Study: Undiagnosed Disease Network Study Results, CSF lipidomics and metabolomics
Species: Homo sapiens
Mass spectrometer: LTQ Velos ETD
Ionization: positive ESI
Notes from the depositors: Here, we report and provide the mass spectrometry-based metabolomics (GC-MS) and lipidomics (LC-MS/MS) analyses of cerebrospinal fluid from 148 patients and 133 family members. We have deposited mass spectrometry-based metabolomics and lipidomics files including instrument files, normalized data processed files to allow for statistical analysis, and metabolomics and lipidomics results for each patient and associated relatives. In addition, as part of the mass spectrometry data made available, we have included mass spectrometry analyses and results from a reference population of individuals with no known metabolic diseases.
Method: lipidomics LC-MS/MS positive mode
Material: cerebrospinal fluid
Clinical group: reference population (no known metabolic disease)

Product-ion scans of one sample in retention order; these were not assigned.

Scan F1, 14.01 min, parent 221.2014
          Ion m/z RelativeIntensity
         204.1725               203
         203.1913               999
         189.2222                19
         183.9803                15
         180.1633                12
         179.2173               130
         178.1848                46
         177.2169               110
         175.0753               166
         173.1445                34
         172.1878                64
         165.0950               100
         162.1364                47
         161.0984               178
         150.1924                12
         149.1212                53
         147.1393                17
         125.1542                53
         123.0943                13
         113.1074                16
         111.1278                96
          63.0826                24

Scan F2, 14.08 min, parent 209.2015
          Ion m/z RelativeIntensity
         209.2013               729
         206.1741                13
         192.1737               152
         191.1010               999
         182.1996               318
         181.1991                53
         179.0302                11
         177.2240                27
         167.0398               313
         165.1512                31
         163.1752                58
         153.1261                69
         152.1293               193
         151.1203               105
         149.0174               362
         147.1662                29
         139.1295               222
         135.1736                64
         133.1285                20
         123.1391                22
         113.1526                31
         111.1211                25
          95.1252                12
          58.9088                20

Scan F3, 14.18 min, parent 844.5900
          Ion m/z RelativeIntensity
         826.6145               442
         822.0341               138
         812.3173               150
         800.7911               435
         788.5615               999
         786.5740               332
         785.5927               730
         784.5668               378
         781.0693               293
         771.9838               151
         770.4268               142
         760.3786               174
         748.0729               216
         739.8538               146
         734.3845               184
         732.6017               145
         728.4631               162
         644.3062               525
         626.4105               763
         625.7458               231
         598.6927               185
         532.3396               139
         530.4514               191
         489.3162               154
         459.3704               140
         408.2259               380
         398.0269               144
         368.9264               218

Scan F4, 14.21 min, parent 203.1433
          Ion m/z RelativeIntensity
         188.1059                55
         187.1955                85
         185.1837               405
         175.1747               486
         174.1431                40
         161.1577               625
         145.1334               155
         143.0794               999
         139.1760                35
         131.0863                29
         123.0634               103
         119.1042                71

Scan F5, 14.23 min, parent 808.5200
          Ion m/z RelativeIntensity
         590.3485               624
         589.3687               999
         588.3804               340
         372.1607               102
         371.1865               348
         370.1976               386
         242.1660                44
         241.1525                59

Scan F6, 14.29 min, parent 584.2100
          Ion m/z RelativeIntensity
         313.0962                64
         312.0999                26
         311.0986                57
         239.0765               550
         238.0805               312
         237.0799               999
         163.0612                19

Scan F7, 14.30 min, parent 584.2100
          Ion m/z RelativeIntensity
         535.1294               999
         534.1531                98
         373.0727                46
         372.0423                15
         371.0900                20
         313.0750                21
         312.0644                10
         311.0686                11
         239.0608               104
         238.0446                62
         237.0585               166

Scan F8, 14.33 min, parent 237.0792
          Ion m/z RelativeIntensity
         220.1550                84
         219.1274               999
         218.1244                55
         209.1582                78
         208.1089                25
         207.1664                24
         195.1116               120
         190.9945                90
         180.0034                67
         179.0232               257
         177.0466               181
         175.1634                65
         166.1372                58
         164.8613                25
         163.2137                64
         161.1967                28
         160.1148                31
         159.1389                45
         140.1669                82
         138.1685                67
         137.0605                79
         135.1430                25
         125.0435                50
         123.0815                81
         121.0042                27
         113.0663                40
         109.0666                40
         104.0746               768

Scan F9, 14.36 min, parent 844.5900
          Ion m/z RelativeIntensity
         844.5924               999
         835.3714                82
         833.9664                70
         827.9359                78
         826.8687               116
         808.7684               144
         802.3088                54
         800.5203                61
         787.2474               119
         786.3793                71
         785.5390               134
         784.6033               151
         781.3112                57
         764.6821                49
         758.9325               108
         720.7751                72
         714.3713                62
         684.5284                57
         626.3314                95
         570.3073                89
         556.4093                55
         542.3152                52
         530.6196                45
         514.2588                51
         479.1633                50
         437.3945                73
         416.0557                95
         408.4548               242

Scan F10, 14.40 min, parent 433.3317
          Ion m/z RelativeIntensity
         416.2235                52
         415.3297                69
         389.2282                10
         377.4130                14
         373.2301                20
         359.1674                11
         323.1612                13
         320.9875                18
         307.2406               194
         293.1568               246
         289.0978               999
         286.8770                19
         275.0673               956
         273.1496                16
         167.1115                16
         149.0137               103
         141.1054               841
         139.9624                12
         127.0845               685
          99.1054               195

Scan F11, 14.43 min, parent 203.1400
          Ion m/z RelativeIntensity
         192.9472                36
         188.1846                14
         186.2062                22
         177.1083                20
         175.1595               117
         161.9915               156
         161.1196               245
         157.0997                47
         155.1671                14
         143.0807               999
         129.0821                44
         121.1166                11
         118.9985                22
         111.0173                27
         104.1235                18
          97.0468                14

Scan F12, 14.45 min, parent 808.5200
          Ion m/z RelativeIntensity
         791.5814                77
         790.7954               188
         772.6061                48
         770.1481                46
         765.1791                95
         764.3130               105
         752.2249               698
         750.4750               146
         748.9783                76
         748.1780                88
         745.1746                61
         734.2849                58
         725.8777                41
         724.2369                39
         723.2180               281
         696.3878               150
         659.5172                39
         658.2822                42
         648.1957                51
         623.5322               999
         590.3472               687
         589.3912               502
         588.7803               182
         508.1920                86
         372.1144                69
         371.1414               264
         370.2365               159
         242.0999                46

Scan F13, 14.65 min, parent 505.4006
          Ion m/z RelativeIntensity
         497.4760               305
         496.8142               999
         488.3201               413
         487.2706               674
         470.2377                92
         469.3445                54
         463.3105                52
         461.4628                83
         459.5020                62
         447.1926               153
         445.2840               266
         443.2570                63
         431.1948               110
         429.0934                71
         423.9908                67
         421.0415               154
         420.3017                72
         419.1854                63
         417.2895                77
         408.2990                82
         407.2228               310
         385.2527               129
         375.2463                53
         373.1562                53
         355.0993                49
         347.0981                54
         317.0280                56
         287.0917                65

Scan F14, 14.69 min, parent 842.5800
          Ion m/z RelativeIntensity
         824.8461               202
         824.1902               244
         813.3369               101
         807.3052                94
         806.4015               205
         799.9877               100
         798.7739               236
         797.8107               100
         785.1902               182
         784.4341               999
         783.1212               173
         782.2455               248
         767.6859               172
         761.0550               128
         758.2346               237
         757.4489               264
         741.5535               112
         728.5464               137
         712.6622               210
         693.3132                96
         611.1724               109
         595.0710                94
         533.1179               431
         497.2256               109
         483.3649               126
         481.4953               145
         480.1886               253
         479.2705               550

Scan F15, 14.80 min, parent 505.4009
          Ion m/z RelativeIntensity
         497.1818               999
         496.1862                51
         489.8214                74
         488.3908               317
         487.3272               630
         484.3791                55
         470.1245                80
         469.2249               104
         467.5644                90
         462.1703                95
         461.3286                81
         447.2523               244
         446.1958                70
         445.1141               235
         443.3633               135
         423.0221                55
         421.0933               138
         419.9753               122
         417.4657               144
         407.3322                69
         403.2785                50
         393.2456                64
         385.1345               115
         375.1423                50
         329.1398                53
         269.2303                54
         217.1197                50
         209.0795                54

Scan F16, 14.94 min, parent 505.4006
          Ion m/z RelativeIntensity
         505.3961               999
         496.9837               900
         488.8239                55
         488.2222               373
         487.4411               427
         470.4093                58
         469.3139               117
         463.4180                75
         462.0255                48
         461.3608                58
         453.4164               111
         447.1027                68
         445.5170               122
         444.7424               105
         443.3023                75
         433.1047                49
         428.2168                74
         421.0041                97
         420.0637                47
         411.1862                80
         391.2031                93
         375.1125                64
         365.2449                40
         355.9990                66
         344.9341                44
         299.2321                59
         282.9753                41
         211.1930                66

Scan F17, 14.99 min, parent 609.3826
          Ion m/z RelativeIntensity
         592.5502               540
         591.4579               750
         590.5594               251
         572.8969               226
         564.8574                93
         553.3418               310
         551.2961               676
         549.4083               856
         548.7979               437
         535.2881               135
         533.3162               229
         523.4454               155
         510.8004               213
         509.3814               111
         505.2677               116
         495.2892               100
         479.4174               124
         475.2768               999
         470.3267               153
         459.0294               152
         423.2096               104
         419.3115               854
         407.3094               106
         402.9752               106
         397.3296               115
         383.2225               106
         363.3306               208
         333.1662               160

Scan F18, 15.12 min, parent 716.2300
          Ion m/z RelativeIntensity
         621.9760                18
         437.4622                18
         429.0898               316
         423.7604                16
         409.0516                21
         384.7577                19
         371.1021               112
         359.0294               239
         355.0703               999
         341.0187               361
         311.0969                30
         304.1820                18
         299.0618               117
         297.0807                45
         285.0107               114
         281.0517               173
         266.9996                59
         237.0797               506
         225.0420                47
         223.0640               111
         221.0862                31
         163.0604                21
         149.0441                55
         147.0661                33
         133.0855                27

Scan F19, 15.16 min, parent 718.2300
          Ion m/z RelativeIntensity
         701.6321                51
         700.5671                99
         699.6470                62
         683.2219               453
         682.1898                31
         669.7809                46
         669.0598               999
         667.2541                56
         660.3910                34
         659.4771                54
         658.5835                49
         653.2546                86
         633.2285               115
         447.1306               236
         446.1530                87
         445.1297               128
         431.0962               300
         430.2619               143
         429.1713               128
         373.1996               118
         372.1824                46
         371.2140                86
         357.1242                91
         356.1150                31
         355.2397                75
         299.1298                40
         297.1211                61
         282.1404                37

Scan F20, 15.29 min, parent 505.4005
          Ion m/z RelativeIntensity
         505.4077               821
         497.2704               999
         489.3615                54
         488.3493               788
         487.3143               738
         470.3721               154
         448.2612                55
         447.3806               314
         444.9008               180
         423.7328                54
         420.8844               107
         420.2451                78
         417.3989               107
         401.3011                88
         391.0886                80
         385.0349                64
         357.2045               130
         353.4359               101
         346.2704                81
         320.2335                59
         319.2846               117
         317.3052                57
         282.8274                62
         273.8283                66
         255.9008                87
         196.1806                64
         165.1675                68
         157.2004                53

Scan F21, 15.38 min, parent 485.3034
          Ion m/z RelativeIntensity
         485.3002               999
         476.9714                38
         476.0016                52
         468.2523                65
         467.3503               234
         457.1981                26
         449.2409                30
         441.1711                58
         427.1595               108
         426.1007                32
         425.0944               185
         411.1732                49
         403.1206                26
         400.9991                39
         399.6834                29
         397.1804                74
         382.7326                21
         359.1534                64
         355.2054                45
         353.0693                48
         339.1061                30
         325.1740                27
         313.0580                45
         297.1796                41
         295.2165                22
         281.2982                22
         253.1559                29
         181.1708                46

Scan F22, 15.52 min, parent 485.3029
          Ion m/z RelativeIntensity
         476.2814               176
         468.3514               435
         467.3438               999
         466.3164               260
         449.3073               192
         439.2015               169
         429.1776               237
         427.1705               414
         426.0772               151
         425.1619               648
         411.1862               295
         401.0711               152
         399.9893               338
         397.2444               319
         367.0581               138
         365.1831               190
         359.2605               306
         355.2004               269
         353.2239               289
         339.2322               139
         327.1623               171
         325.1535               144
         311.2767               144
         297.1349               155
         281.2134               136
         255.1656               154
         239.1214               166
         195.1766               141

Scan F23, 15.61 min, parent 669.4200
          Ion m/z RelativeIntensity
         612.3494                94
         611.3660               366
         556.3047               266
         555.3023               999
         499.2404               624
         443.1776                74
         405.8473                71
         288.0569                62
         283.2633               231
         269.9421                60
         145.8209                65
         134.1542                61
          97.0411                64

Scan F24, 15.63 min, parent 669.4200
          Ion m/z RelativeIntensity
         660.9260               193
         651.4321               444
         633.2703               138
         627.2509                67
         625.1998               144
         624.4407                75
         613.2681               116
         611.4521               999
         610.7969               363
         609.2349               284
         607.3246                81
         606.1026               157
         595.1646                98
         593.5291                66
         591.1838                86
         587.1913                89
         584.1594               151
         575.2528                66
         553.3490                75
         549.2930                70
         548.3047                74
         539.3960               242
         527.3216                89
         519.1995                73
         495.4013                65
         483.2729                88
         469.4013                90
         441.3347                80

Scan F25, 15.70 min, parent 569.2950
          Ion m/z RelativeIntensity
         569.2919                12
         513.2330               145
         457.1704               999
         401.1075               180
         345.0459                12

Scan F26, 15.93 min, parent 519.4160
          Ion m/z RelativeIntensity
         513.7057               164
         510.9689               221
         502.3335               478
         501.3271               999
         483.1895               232
         475.1800               175
         462.1923                86
         461.3241               643
         460.0776                80
         459.1924               353
         457.2185               114
         445.2200               111
         436.6672                92
         435.1567               186
         434.4556                87
         431.1174               184
         421.1078                90
         413.2254                82
         389.2071               144
         387.3296               100
         371.2972               153
         368.8942               102
         346.8909                93
         333.1980                78
         331.2782                79
         327.2441               176
         313.2874                98
         267.2245               156

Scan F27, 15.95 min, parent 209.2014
          Ion m/z RelativeIntensity
         209.2020               964
         194.1777                11
         192.2182               159
         191.0702               999
         181.0977                73
         177.1214                44
         167.1365               492
         165.1313                55
         163.1348               113
         153.2000               114
         151.1900                87
         149.1056               773
         147.1829                19
         133.0240                11
         125.1420                19
         124.1462               111
         113.1133                52
         100.1219               132
          83.0363                37

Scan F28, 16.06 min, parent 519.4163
          Ion m/z RelativeIntensity
         513.8176               220
         504.1673                94
         502.4289               324
         501.3553               999
         484.3295               167
         483.3032               164
         477.1859               141
         475.0798               263
         473.4024               129
         463.2787                90
         461.1995               707
         459.2724               496
         457.1236               125
         445.2737               181
         443.3415                92
         437.1891               154
         435.1448               234
         431.2034               158
         429.3407               101
         387.2124               163
         385.2381               148
         333.3020               152
         311.2448                98
         263.1971                93
         255.1906               102
         251.0238               137
         221.2381                98
         169.1982               101

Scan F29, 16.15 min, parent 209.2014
          Ion m/z RelativeIntensity
         193.0551                14
         192.2073               149
         191.0953               999
         182.2327               446
         177.1741                13
         175.0982                14
         173.1449                41
         169.0302                12
         168.0326                19
         167.0477               452
         164.8711                14
         163.1491                58
         153.1627                89
         152.1256               235
         151.0904                90
         149.0322               652
         139.1394               262
         137.1360                20
         127.1384                17
         124.1680                95
         123.1198                80
         117.0071                16
         113.0962                37
         111.1420                29
         100.1202               117
          97.1276                12
          85.0911                15

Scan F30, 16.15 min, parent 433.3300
          Ion m/z RelativeIntensity
         377.3834                35
         363.0244               175
         362.0310                70
         361.0265                53
         345.0133               242
         344.0135                75
         343.0147               114
         329.9869                35
         323.1871                39
         256.2008                34
         239.0811                37
         210.9499               141
         208.9535               161
         151.0413                43
         149.0236               999
         125.1021                33
         123.0420                40
         107.1064                44
          98.9841               444

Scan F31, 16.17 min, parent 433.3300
          Ion m/z RelativeIntensity
         416.1938               162
         415.2641               178
         397.3007                34
         391.3069                56
         389.0976                25
         377.3205                20
         375.2206                95
         373.1453                46
         371.2229                19
         363.0224                22
         349.0568                18
         348.1021                18
         345.0688               195
         343.9969                51
         343.0782                93
         322.9028                60
         320.8182                87
         307.2261               195
         293.1265               215
         289.0997               963
         287.1123                17
         275.1196               999
         209.1648                20
         149.0006               199
         141.0865               742
         127.0471               663
          99.0738               184
          85.0950               355

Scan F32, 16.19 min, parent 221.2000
          Ion m/z RelativeIntensity
         204.0668               183
         203.1076               999
         194.0726                23
         193.1481                97
         191.2352                17
         189.1259                29
         183.9532                12
         183.0181                28
         179.0957               127
         177.1422                34
         173.1555                63
         163.1450               246
         161.1501               171
         159.0541                18
         151.1306               114
         149.0787                33
         143.1520                12
         133.1179                32
         130.9284                18
         125.1020                31
         119.0484                22
         111.0210               100
         109.1276                52
          97.1023                27
          94.0370                25
          57.0840                18

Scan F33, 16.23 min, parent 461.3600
          Ion m/z RelativeIntensity
         452.8434                22
         443.2759                17
         321.1931               295
         307.1638               360
         303.0851               793
         289.0630               999
         195.1506                10
         167.1139                18
         155.1118               583
         149.0100                61
         141.1335               799
         140.0470                16
         113.0661                59
          99.0664               421
          85.1172               397

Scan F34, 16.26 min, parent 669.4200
          Ion m/z RelativeIntensity
         661.2224                33
         652.1165                41
         651.3546                59
         634.4283                48
         631.3350                49
         625.2307                29
         613.3808                35
         611.3021               999
         609.3286                78
         607.3466                21
         584.2120                36
         581.4910                42
         571.5262                58
         569.9536                37
         562.6073                22
         539.3273                20
         519.0236                26
         507.1274                45
         497.3143                22
         495.9348                26
         455.1553                29
         425.3166                28
         397.4491                36
         337.0150                32
         321.2707                22
         295.1841                23
         283.0966                27
         247.2524                33

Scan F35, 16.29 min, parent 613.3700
          Ion m/z RelativeIntensity
         613.3746                24
         557.3094               271
         556.3079                61
         501.2473               999
         500.2440               487
         499.2418                45
         445.1841               101
         444.1815                82
         443.1753                16

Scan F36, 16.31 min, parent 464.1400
          Ion m/z RelativeIntensity
         431.0882               303
         426.4628                82
         404.3211               105
         376.0838                57
         361.0267               583
         360.0294               124
         359.0263                81
         343.0160               999
         342.0201               110
         341.0157               197
         319.7233                60
         318.8257                61
         305.3474                54
         255.0998                54
         194.1149                75
         185.8100                50
         152.1349                63
         151.0417                95
         149.0453               227
         147.0651                90
         101.0769                55

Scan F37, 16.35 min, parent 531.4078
          Ion m/z RelativeIntensity
         513.3817               508
         363.2175                14
         345.8242                24
         345.2118               999
         291.1985               316
         273.2191               434
         185.2194                39
         169.2168                10
         167.2084                42
         123.0132                19
         111.1498                88
          97.1158                20

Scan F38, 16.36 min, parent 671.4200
          Ion m/z RelativeIntensity
         576.1359                36
         559.3197               288
         541.3102                88
         535.7051                34
         522.0046                38
         521.7913                36
         503.2578               515
         487.2958               173
         485.2442               234
         472.5794                36
         447.1932               289
         431.2352               582
         429.1836               182
         414.3285                33
         387.0885                39
         375.1729               999
         357.0766                34
         319.1105                80
         292.1673                31
         189.1181                32
         128.9189                33

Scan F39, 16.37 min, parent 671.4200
          Ion m/z RelativeIntensity
         654.7169                32
         654.0861                16
         653.1693                62
         627.1755                13
         615.3994               357
         613.3967                58
         612.3997               255
         611.4636                74
         586.1664                14
         559.9293                40
         559.2614               999
         553.4081                12
         541.2748               291
         539.1801                10
         503.2396               102
         487.2208               317
         485.2403                72
         455.0247                13
         431.2723               276
         375.2383                98

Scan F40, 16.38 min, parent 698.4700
          Ion m/z RelativeIntensity
         688.0544                17
         681.4794               166
         680.3451                77
         645.3028                22
         640.1480                14
         639.3387                19
         638.3972                67
         637.6545                29
         635.4307                32
         613.2260                49
         611.3145               999
         600.4380                23
         599.3511                14
         583.5013                31
         567.7117                17
         555.3839                18
         553.4434                46
         552.3865                15
         458.1049                22
         454.3888                17
         443.2190                24
         439.0554                16
         426.2022                26
         402.1632                62
         401.1508                45
         378.1414                14
         330.0844                20
         311.3294                33

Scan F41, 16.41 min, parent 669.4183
          Ion m/z RelativeIntensity
         652.5880                94
         651.1892               191
         639.2265                64
         612.0971                28
         611.3196               999
         609.2070                29
         584.9127                57
         549.3974                62
         539.3539                43
         525.1869                51
         509.2619                36
         501.5341                31
         491.1090                34
         481.2072                70
         453.2183                33
         439.2594                46
         435.1869                29
         429.9451                30
         429.1835               134
         427.1879                36
         425.1823                28
         411.2307                80
         398.8767                43
         383.3087                32
         350.9746                33
         321.1484                30
         284.2671                39
         253.0681                38

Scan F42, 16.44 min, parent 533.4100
          Ion m/z RelativeIntensity
         533.4045                31
         516.0281                12
         515.3889               857
         514.3346               300
         365.2217                27
         364.3532                13
         347.2206               999
         346.2415               589
         345.2397               305
         293.1969               278
         292.2252               177
         291.1792               113
         275.8182                13
         275.1759               399
         274.2159               270
         273.1683               217
         257.2155                14
         241.2977                14
         185.2233                43
         168.2021                31
         167.1778                63
         125.0393                60
         122.9987                21
         112.1172                43
         111.0823               127
         109.0462                10
         107.0373                12
          97.1076                28

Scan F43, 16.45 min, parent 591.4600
          Ion m/z RelativeIntensity
         591.4563               450
         582.5728                38
         581.9528                44
         574.4551               425
         573.4332               999
         568.6814                36
         535.3071                50
         533.4345               323
         532.4789               212
         531.4262                56
         506.0686                32
         501.1866                24
         491.4791                32
         471.2412                44
         467.6701                24
         461.4456                26
         459.1671                46
         448.2831                42
         433.4817                28
         423.3497                24
         387.2478                35
         386.2634                60
         377.3574                24
         371.2544                47
         345.2610                23
         311.0823                36
         255.0496                30
         195.0188                36

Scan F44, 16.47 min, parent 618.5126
          Ion m/z RelativeIntensity
         610.6412                14
         607.5270                19
         601.2682                62
         600.2878                82
         590.1505                14
         583.2367                48
         563.0941                15
         559.7067                52
         558.3117                28
         555.2604                15
         532.1544                36
         531.3497               999
         514.1294                17
         498.0176                17
         492.8461                14
         460.0193                14
         456.3452                14
         450.2605                26
         445.2208                17
         428.2227                24
         411.4332                14
         370.3205                14
         334.2783                17
         329.1067                19
         312.2192                14
         183.1165                18
         180.1348                18
         178.0481                17

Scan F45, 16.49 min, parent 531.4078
          Ion m/z RelativeIntensity
         513.4039               595
         363.2772                13
         345.2186               999
         291.1889               294
         273.2320               427
         255.2709                12
         169.1865                14
         167.1797                46
         122.9635                20
         111.1322                98
          97.1142                21

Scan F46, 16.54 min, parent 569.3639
          Ion m/z RelativeIntensity
         569.3718               999
         551.6383                59
         442.3942                69
         383.1077                88
         329.1543               142
         270.9538                68
         270.9411                68
         207.8551                65
         162.9500                54
         108.0832                58
          99.9484                58

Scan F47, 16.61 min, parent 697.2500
          Ion m/z RelativeIntensity
         680.4421               446
         679.5021               999
         678.7383               321
         661.2615               206
         653.2322               212
         639.2681               671
         638.1041               467
         637.1528               710
         623.3274               258
         621.1199               157
         612.8617               302
         612.0514               530
         599.7690               227
         598.9344               168
         581.1772               244
         579.4918               256
         567.3699               297
         553.6940               145
         548.0807               166
         527.2326               181
         509.3619               173
         465.2884               154
         453.0776               323
         436.0517               154
         401.2350               195
         395.2016               273
         311.2626               196
         309.2599               150

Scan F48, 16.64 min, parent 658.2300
          Ion m/z RelativeIntensity
         313.0958                49
         312.1016                15
         311.0983                48
         239.0762               391
         238.0803               306
         237.0799               999
         207.0302                10
         165.0588                11
         163.0606                61

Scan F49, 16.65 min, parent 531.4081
          Ion m/z RelativeIntensity
         513.4025               608
         511.9657                13
         475.1924                36
         471.2768                14
         443.2677                12
         431.1835                11
         375.1909                11
         363.3069                18
         345.2328               999
         291.1606               305
         273.1796               431
         255.2707                12
         169.1999                11
         167.1598                50
         122.9959                20
         111.1112                85

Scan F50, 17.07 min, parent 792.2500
          Ion m/z RelativeIntensity
         783.3738                58
         774.4830               123
         760.6011                53
         759.6890                32
         757.0719               285
         743.1664               999
         742.2447               162
         733.8974                39
         732.3947                78
         707.1099                39
         521.1883                73
         505.1345               306
         504.1871               140
         503.1520               118
         447.1517               105
         446.0439                39
         445.1226                85
         431.1395               143
         430.1500                80
         429.2003                83
         373.1234                64
         372.1867                35
         371.2081                65
         357.0872                57
         355.0995                54
         283.0653                55
         280.9690                47
         184.0515               102

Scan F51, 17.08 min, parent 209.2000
          Ion m/z RelativeIntensity
         192.2445               121
         191.0574               999
         182.1908               549
         181.1151                56
         177.1898                25
         167.1617               370
         163.0814                79
         152.1788               229
         151.1949                57
         149.0731               537
         139.8280                10
         139.1436               313
         135.1810                17
         127.1101                20
         126.1558                10
         125.1682                21
         121.0847                18
         113.1122                69
          69.0225                10
